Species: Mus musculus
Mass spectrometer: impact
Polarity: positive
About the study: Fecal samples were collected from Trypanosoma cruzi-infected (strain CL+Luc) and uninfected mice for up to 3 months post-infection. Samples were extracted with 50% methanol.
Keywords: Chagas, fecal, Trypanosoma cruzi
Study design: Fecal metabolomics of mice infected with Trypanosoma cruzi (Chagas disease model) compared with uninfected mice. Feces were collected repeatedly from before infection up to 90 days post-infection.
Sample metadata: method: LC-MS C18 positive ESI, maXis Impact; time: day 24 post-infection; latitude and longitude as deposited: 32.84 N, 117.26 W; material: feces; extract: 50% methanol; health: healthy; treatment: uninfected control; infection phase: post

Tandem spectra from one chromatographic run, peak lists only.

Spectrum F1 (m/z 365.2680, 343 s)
m/z 85.0332 ... 30, 93.0769 ... 5, 95.0913 ... 7, 121.1057 ... 8, 133.1010 ... 6, 135.1201 ... 6, 161.1333 ... 5, 173.1369 ... 7, 332.2982 ... 6, 348.2918 ... 6, 353.2032 ... 7, 363.2069 ... 7, 363.2505 ... 7, 365.2684 ... 100

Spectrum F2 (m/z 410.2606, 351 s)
m/z 107.0895 ... 20, 121.1055 ... 20, 135.1211 ... 22, 145.1051 ... 37, 147.1213 ... 24, 149.1373 ... 29, 159.1207 ... 34, 161.1384 ... 24, 215.1809 ... 26, 309.2607 ... 92, 337.2541 ... 45, 355.2658 ... 100, 373.2733 ... 20, 401.2557 ... 23

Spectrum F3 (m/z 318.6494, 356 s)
m/z 93.0765 ... 14, 95.0909 ... 14, 107.0907 ... 15, 121.1061 ... 13, 135.1203 ... 12, 146.0633 ... 16, 147.1218 ... 13, 159.1208 ... 19, 185.9876 ... 11, 204.0012 ... 85, 222.0114 ... 100, 240.0229 ... 40, 264.0222 ... 23, 282.0319 ... 33

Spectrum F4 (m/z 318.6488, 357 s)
m/z 105.0752 ... 11, 107.0907 ... 13, 119.0904 ... 16, 145.1051 ... 17, 146.0647 ... 11, 147.1217 ... 14, 159.1221 ... 16, 204.0007 ... 59, 220.0334 ... 11, 222.0110 ... 100, 223.0157 ... 13, 240.0216 ... 34, 264.0229 ... 21, 282.0321 ... 21

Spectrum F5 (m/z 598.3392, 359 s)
m/z 146.0641 ... 100, 147.0671 ... 14, 159.1194 ... 5, 162.0587 ... 25, 190.0531 ... 40, 191.0556 ... 6, 208.0640 ... 33, 209.0685 ... 5, 213.1656 ... 4, 245.1536 ... 4, 337.2539 ... 11, 355.2648 ... 71, 356.2681 ... 21, 462.2664 ... 21

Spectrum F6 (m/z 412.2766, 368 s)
m/z 109.1065 ... 10, 121.1052 ... 9, 135.1222 ... 13, 147.1211 ... 12, 149.1372 ... 9, 161.1372 ... 12, 175.1524 ... 9, 215.1818 ... 13, 247.1739 ... 11, 261.1876 ... 8, 275.2052 ... 8, 357.2823 ... 100, 358.2844 ... 23, 395.2299 ... 19

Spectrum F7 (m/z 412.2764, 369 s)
m/z 95.0909 ... 12, 119.0907 ... 11, 133.1053 ... 12, 135.1217 ... 18, 147.1211 ... 18, 149.1363 ... 14, 161.1361 ... 17, 175.1518 ... 13, 215.1835 ... 16, 221.1554 ... 13, 247.1713 ... 15, 357.2821 ... 100, 358.2849 ... 28, 395.2291 ... 18

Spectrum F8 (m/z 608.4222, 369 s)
m/z 195.1415 ... 4, 215.1833 ... 4, 339.2711 ... 4, 357.2813 ... 100, 358.2839 ... 29, 359.2875 ... 4, 413.2395 ... 4, 431.2494 ... 21, 432.2531 ... 6, 447.2444 ... 12, 449.2599 ... 45, 450.2625 ... 12, 467.2693 ... 16, 468.2729 ... 5

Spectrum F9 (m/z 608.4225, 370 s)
m/z 247.1728 ... 4, 339.2697 ... 4, 357.2816 ... 100, 358.2855 ... 28, 359.2872 ... 4, 413.2395 ... 4, 429.2331 ... 5, 431.2489 ... 19, 432.2509 ... 5, 447.2440 ... 16, 449.2601 ... 42, 450.2623 ... 13, 467.2705 ... 18, 468.2728 ... 5

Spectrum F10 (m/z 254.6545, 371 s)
m/z 91.0599 ... 49, 93.0755 ... 69, 95.0907 ... 42, 105.0748 ... 44, 107.0905 ... 71, 119.0893 ... 38, 121.1060 ... 51, 130.0496 ... 47, 143.0597 ... 44, 170.0833 ... 66, 203.0639 ... 44, 207.0571 ... 38, 217.0776 ... 42, 225.1355 ... 100

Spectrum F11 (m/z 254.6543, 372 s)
m/z 81.0764 ... 67, 91.0595 ... 68, 93.0746 ... 77, 95.0909 ... 100, 105.0750 ... 88, 107.0906 ... 93, 130.0518 ... 81, 133.1056 ... 61, 143.0592 ... 56, 170.0817 ... 89, 177.0897 ... 64, 203.0624 ... 66, 217.0778 ... 64, 225.1374 ... 97

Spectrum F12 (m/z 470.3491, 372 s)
m/z 85.0338 ... 29, 95.0910 ... 7, 119.0907 ... 6, 121.1050 ... 14, 133.1065 ... 6, 135.1211 ... 16, 144.1065 ... 11, 147.1238 ... 7, 149.1362 ... 7, 277.2195 ... 29, 361.2401 ... 8, 379.2500 ... 12, 449.2603 ... 6, 470.3491 ... 100

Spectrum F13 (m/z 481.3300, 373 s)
m/z 149.0994 ... 2, 191.1085 ... 2, 306.2818 ... 100, 307.2855 ... 33, 308.2893 ... 4, 313.2159 ... 2, 335.1944 ... 3, 341.2119 ... 3, 397.2738 ... 8, 398.2735 ... 2, 432.2516 ... 2, 437.2643 ... 5, 450.2638 ... 2, 481.3305 ... 100

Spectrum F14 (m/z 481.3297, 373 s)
m/z 149.1005 ... 2, 191.1068 ... 2, 306.2814 ... 88, 307.2845 ... 30, 308.2872 ... 3, 313.2151 ... 3, 335.1932 ... 3, 341.2104 ... 2, 397.2736 ... 7, 398.2747 ... 3, 432.2515 ... 2, 437.2640 ... 4, 450.2614 ... 3, 481.3299 ... 100

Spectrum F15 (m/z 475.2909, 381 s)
m/z 149.0991 ... 16, 189.1320 ... 8, 294.1154 ... 13, 306.2825 ... 100, 307.2854 ... 12, 322.1070 ... 10, 413.2401 ... 17, 431.2498 ... 24, 439.2805 ... 12, 439.7827 ... 10, 449.2588 ... 27, 467.2686 ... 9, 473.3212 ... 12, 475.2900 ... 65

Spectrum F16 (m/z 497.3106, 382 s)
m/z 149.1387 ... 8, 195.0056 ... 9, 230.1230 ... 8, 317.2479 ... 9, 333.2455 ... 10, 335.1909 ... 13, 353.2026 ... 10, 367.2093 ... 13, 461.2933 ... 25, 461.7923 ... 11, 479.3144 ... 12, 481.2943 ... 9, 481.3344 ... 8, 495.3091 ... 100

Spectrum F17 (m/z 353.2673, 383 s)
m/z 95.0905 ... 32, 107.0905 ... 21, 109.1067 ... 26, 119.0896 ... 19, 121.1068 ... 22, 127.0765 ... 19, 133.1062 ... 28, 135.1203 ... 27, 147.1199 ... 35, 149.1358 ... 31, 161.1364 ... 29, 179.0368 ... 100, 215.1817 ... 37, 247.1705 ... 26

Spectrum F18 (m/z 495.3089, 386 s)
m/z 95.0908 ... 5, 175.1512 ... 4, 184.0772 ... 6, 201.1674 ... 4, 349.2084 ... 5, 357.2796 ... 6, 367.2213 ... 6, 411.2541 ... 8, 431.2404 ... 5, 449.2571 ... 9, 479.3103 ... 5, 480.3108 ... 4, 493.3052 ... 21, 495.3088 ... 100

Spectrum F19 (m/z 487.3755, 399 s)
m/z 145.1055 ... 4, 147.1182 ... 4, 151.1133 ... 3, 159.1219 ... 4, 203.1456 ... 4, 423.3212 ... 6, 441.3399 ... 5, 442.3435 ... 4, 484.3141 ... 10, 484.3497 ... 18, 485.2493 ... 3, 485.3232 ... 11, 485.3532 ... 14, 487.3763 ... 100

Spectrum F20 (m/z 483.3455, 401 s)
m/z 149.1376 ... 1, 308.2964 ... 4, 309.3005 ... 2, 397.2725 ... 1, 446.2930 ... 1, 465.3235 ... 1, 481.2337 ... 1, 481.3309 ... 11, 483.3459 ... 100

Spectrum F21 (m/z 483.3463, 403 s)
m/z 145.1044 ... 1, 149.1370 ... 1, 201.1689 ... 1, 308.2961 ... 3, 309.3018 ... 2, 397.2730 ... 1, 465.3360 ... 1, 481.3293 ... 11, 483.3460 ... 100

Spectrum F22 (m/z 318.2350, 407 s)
m/z 95.0899 ... 100, 97.1055 ... 47, 105.0746 ... 63, 107.0895 ... 56, 109.1073 ... 43, 111.0849 ... 56, 119.0883 ... 53, 135.1197 ... 59, 147.1205 ... 60, 193.0405 ... 39, 257.1030 ... 41, 299.1600 ... 45

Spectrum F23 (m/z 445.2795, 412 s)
m/z 131.0885 ... 9, 135.1209 ... 9, 149.0994 ... 27, 161.1365 ... 11, 189.1313 ... 12, 194.1106 ... 9, 201.1012 ... 12, 230.1199 ... 11, 255.2152 ... 8, 259.1414 ... 9, 409.2694 ... 22, 409.7720 ... 18, 425.3413 ... 9, 445.2805 ... 100

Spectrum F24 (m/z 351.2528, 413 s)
m/z 98.9798 ... 100, 109.1054 ... 12, 116.9903 ... 41, 119.0906 ... 11, 123.0490 ... 16, 135.0001 ... 15, 135.1221 ... 12, 147.1203 ... 11, 172.9805 ... 31, 190.9901 ... 63, 209.0002 ... 27, 232.9993 ... 19, 349.2381 ... 29, 351.2525 ... 32

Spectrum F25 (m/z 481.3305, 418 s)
m/z 104.1112 ... 4, 125.0044 ... 3, 165.0945 ... 3, 184.0769 ... 6, 187.0403 ... 3, 231.1393 ... 1, 240.1040 ... 3, 308.2967 ... 3, 317.2455 ... 5, 318.2523 ... 2, 337.2089 ... 3, 355.2145 ... 2, 479.3128 ... 2, 481.3286 ... 100

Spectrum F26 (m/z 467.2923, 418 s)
m/z 133.1059 ... 5, 149.0976 ... 8, 150.9506 ... 4, 151.1144 ... 4, 159.1232 ... 4, 161.1395 ... 6, 175.1385 ... 4, 189.1314 ... 9, 252.1374 ... 6, 355.2214 ... 5, 431.2704 ... 6, 447.2625 ... 4, 465.3185 ... 6, 467.2935 ... 100

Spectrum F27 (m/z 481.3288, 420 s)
m/z 104.1131 ... 4, 125.0047 ... 3, 149.1016 ... 3, 165.0967 ... 4, 181.0289 ... 4, 184.0784 ... 7, 187.0413 ... 4, 231.1452 ... 3, 308.2984 ... 7, 309.2990 ... 3, 317.2486 ... 4, 337.2092 ... 4, 355.2171 ... 4, 481.3301 ... 100

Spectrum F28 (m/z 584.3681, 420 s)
m/z 117.0942 ... 2, 131.0746 ... 11, 141.0222 ... 4, 201.0986 ... 2, 230.1208 ... 2, 259.1437 ... 2, 279.2376 ... 2, 369.3521 ... 3, 519.3475 ... 2, 548.3562 ... 27, 548.8603 ... 15, 549.3596 ... 5, 549.8568 ... 2, 584.3648 ... 100

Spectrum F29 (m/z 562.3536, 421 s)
m/z 131.0746 ... 11, 149.1371 ... 1, 175.1352 ... 2, 194.1082 ... 2, 201.0978 ... 2, 230.1205 ... 2, 367.3352 ... 3, 385.3481 ... 2, 526.3428 ... 32, 526.8439 ... 17, 527.3453 ... 7, 527.8478 ... 2, 559.3212 ... 1, 562.3542 ... 100

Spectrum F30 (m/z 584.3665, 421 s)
m/z 103.0805 ... 2, 109.1061 ... 3, 131.0743 ... 10, 141.0213 ... 3, 159.0320 ... 2, 189.1180 ... 2, 201.0988 ... 2, 230.1207 ... 4, 369.3532 ... 3, 548.3571 ... 31, 548.8577 ... 13, 549.3618 ... 4, 581.4421 ... 3, 584.3668 ... 100
